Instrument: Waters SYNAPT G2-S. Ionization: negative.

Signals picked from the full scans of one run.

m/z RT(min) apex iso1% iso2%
299.160 2.68 5.3e2 - -
257.012 2.68 5.3e2 - -
385.109 2.68 5.1e2 - -
446.993 2.68 4.8e2 - -
449.023 2.68 4.0e2 - -
245.562 2.68 3.8e2 - -
175.504 2.68 2.8e2 - -
536.991 2.68 2.5e2 - -
284.965 2.68 2.3e2 - -
215.092 2.70 3.7e3 - -
333.154 2.70 2.8e3 - -
181.086 2.70 9.6e2 - -
187.097 2.70 9.1e2 - -
662.205 2.70 8.2e2 - -
453.104 2.70 5.9e2 - -
591.280 2.70 4.0e2 - -
177.056 2.70 2.8e2 - -
463.121 2.72 1.5e3 - -
129.055 2.72 1.0e3 - -
625.135 2.72 8.7e2 - -
145.066 2.72 8.2e2 - -
355.100 2.72 6.0e2 - -
381.012 2.72 5.0e2 - -
363.158 2.72 4.5e2 - -
550.957 2.72 3.5e2 - -
383.133 2.72 2.5e2 - -
176.028 2.72 2.4e2 - -
350.125 2.72 2.3e2 - -
371.132 2.73 2.4e3 - -
231.123 2.73 1.1e3 - -
358.095 2.73 6.8e2 - -
651.114 2.73 4.7e2 52 -
357.115 2.73 4.0e2 - -
124.007 2.73 3.1e2 - -
549.156 2.75 3.6e3 - -
488.154 2.75 3.4e3 - -
334.131 2.75 3.3e3 - -
113.024 2.75 3.2e3 - -
306.137 2.75 3.1e3 - -
206.082 2.75 2.5e3 - -
